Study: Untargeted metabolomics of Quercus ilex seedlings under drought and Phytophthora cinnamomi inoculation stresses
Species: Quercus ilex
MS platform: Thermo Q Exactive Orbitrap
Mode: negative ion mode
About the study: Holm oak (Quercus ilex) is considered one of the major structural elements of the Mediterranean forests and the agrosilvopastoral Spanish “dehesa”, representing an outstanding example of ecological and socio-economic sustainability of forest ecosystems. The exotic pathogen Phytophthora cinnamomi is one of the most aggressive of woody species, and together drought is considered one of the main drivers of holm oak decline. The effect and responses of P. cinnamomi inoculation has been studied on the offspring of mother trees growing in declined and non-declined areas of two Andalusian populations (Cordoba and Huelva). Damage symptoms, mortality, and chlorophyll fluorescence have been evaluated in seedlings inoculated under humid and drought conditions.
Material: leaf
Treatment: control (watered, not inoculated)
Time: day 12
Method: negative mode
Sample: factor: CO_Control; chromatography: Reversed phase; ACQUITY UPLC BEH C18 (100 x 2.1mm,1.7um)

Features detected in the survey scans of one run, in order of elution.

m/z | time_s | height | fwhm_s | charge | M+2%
108.9018 | 28 | 5.9e6 | 1 | - | -
216.9187 | 28 | 5.1e6 | 1 | - | -
232.9020 | 28 | 4.9e6 | 2 | - | -
94.9250 | 28 | 4.3e6 | 1 | - | -
156.9252 | 28 | 4.3e6 | 1 | - | -
110.8989 | 28 | 3.8e6 | 1 | - | -
232.8926 | 28 | 3.4e6 | 1 | - | -
80.9748 | 28 | 2.9e6 | 2 | - | -
134.9432 | 28 | 2.6e6 | 1 | - | -
220.0823 | 28 | 2.6e6 | 2 | - | -
88.9880 | 28 | 2.5e6 | 1 | - | -
172.8990 | 28 | 2.4e6 | 1 | - | -
164.8358 | 28 | 2.1e6 | 1 | - | -
136.8916 | 28 | 1.9e6 | 2 | - | -
229.0229 | 28 | 1.9e6 | 1 | - | -
71.0136 | 28 | 1.8e6 | 1 | - | -
298.0460 | 28 | 1.6e6 | 1 | - | -
352.8611 | 28 | 1.2e6 | 1 | - | -
88.0403 | 28 | 1.1e6 | 2 | - | -
128.0351 | 28 | 7.8e6 | 1 | - | -
176.9357 | 28 | 7.7e6 | 3 | - | -
245.0339 | 28 | 6.4e6 | 2 | - | -
244.0226 | 28 | 6.0e6 | 1 | - | -
333.0591 | 28 | 4.9e6 | 2 | - | -
326.1086 | 28 | 4.0e6 | 2 | - | -
293.0990 | 28 | 2.9e6 | 2 | - | -
396.9917 | 28 | 2.8e6 | 1 | - | -
180.9215 | 28 | 2.4e6 | 2 | - | -
325.1252 | 28 | 2.0e6 | 2 | - | -
247.0589 | 28 | 1.8e6 | 2 | - | -
214.5966 | 28 | 9.6e5 | 2 | - | -
215.4728 | 28 | 9.3e5 | 2 | - | -
285.0186 | 29 | 6.6e6 | 1 | - | -
279.0481 | 29 | 6.1e6 | 2 | - | -
259.0221 | 29 | 5.4e6 | 2 | - | -
413.1105 | 29 | 5.4e6 | 2 | - | -
355.1045 | 29 | 5.2e6 | 2 | - | -
102.0559 | 29 | 4.7e6 | 1 | - | -
253.0563 | 29 | 4.5e6 | 2 | - | -
351.1100 | 29 | 4.4e6 | 2 | - | -
243.0274 | 29 | 3.8e6 | 2 | - | -
262.9863 | 29 | 3.6e6 | 2 | - | -
367.0652 | 29 | 3.2e6 | 2 | - | -
399.0945 | 29 | 3.0e6 | 1 | - | -
258.9819 | 29 | 2.3e6 | 2 | - | -
260.9803 | 29 | 2.3e6 | 2 | - | -
359.1195 | 29 | 2.1e6 | 3 | - | -
118.0509 | 29 | 1.9e6 | 3 | - | -
294.0831 | 29 | 1.7e6 | 2 | - | -
316.0436 | 29 | 1.7e6 | 1 | - | -
543.0501 | 29 | 1.7e6 | 1 | - | -
284.0222 | 29 | 1.7e6 | 1 | - | -
339.8973 | 29 | 1.6e6 | 2 | - | -
412.1145 | 29 | 1.5e6 | 2 | - | -
350.1137 | 29 | 1.4e6 | 1 | - | -
300.0487 | 29 | 1.4e6 | 1 | - | -
75.0085 | 29 | 1.4e6 | 2 | - | -
291.0472 | 29 | 1.2e6 | 2 | - | -
165.3362 | 29 | 1.2e6 | 2 | - | -
298.1140 | 29 | 1.1e6 | 2 | - | -
164.0393 | 29 | 1.0e6 | 1 | - | -
164.7470 | 29 | 9.9e5 | 2 | - | -
382.1035 | 29 | 6.5e6 | 2 | - | -
373.0983 | 29 | 5.2e6 | 2 | - | -
394.1033 | 29 | 4.1e6 | 2 | - | -
472.1666 | 29 | 3.7e6 | 2 | - | -
175.0469 | 29 | 2.7e6 | 1 | - | -
541.1380 | 29 | 2.1e6 | 1 | - | -
427.1259 | 29 | 1.7e6 | 2 | - | -
271.0224 | 29 | 1.3e6 | 2 | - | -
266.0879 | 29 | 1.3e6 | 2 | - | -
405.1250 | 29 | 1.2e6 | 2 | - | -
354.1112 | 29 | 1.0e6 | 5 | - | -
425.1103 | 29 | 7.7e6 | 1 | - | -
283.0490 | 29 | 6.6e6 | 2 | - | -
271.0492 | 29 | 6.6e6 | 1 | - | -
226.0567 | 29 | 6.3e6 | 1 | - | -
197.0222 | 29 | 6.0e6 | 2 | - | -
335.0384 | 29 | 5.9e6 | 1 | - | -
366.1084 | 29 | 5.0e6 | 1 | - | -
187.0365 | 29 | 4.9e6 | 3 | - | -
305.0277 | 29 | 4.7e6 | 2 | - | -
403.1090 | 29 | 4.5e6 | 1 | - | -
155.0020 | 29 | 4.4e6 | 2 | - | -
98.9642 | 29 | 3.3e6 | 2 | - | -
235.0456 | 29 | 3.3e6 | 3 | - | -
325.1137 | 29 | 3.2e6 | 2 | - | -
293.0185 | 29 | 2.8e6 | 1 | - | -
97.9594 | 29 | 2.6e6 | 2 | - | -
396.0831 | 29 | 2.5e6 | 1 | - | -
471.1352 | 29 | 2.4e6 | 1 | - | -
397.1156 | 29 | 2.3e6 | 2 | - | -
279.0193 | 29 | 2.0e6 | 2 | - | -
73.0294 | 29 | 1.8e6 | 3 | - | -
243.0176 | 29 | 1.7e6 | 2 | - | -
559.0437 | 29 | 1.7e6 | 2 | - | -
563.1827 | 29 | 1.7e6 | 2 | - | -
196.8947 | 29 | 1.6e6 | 1 | - | -
285.0093 | 29 | 1.5e6 | 2 | - | -
347.1192 | 29 | 1.5e6 | 1 | - | -
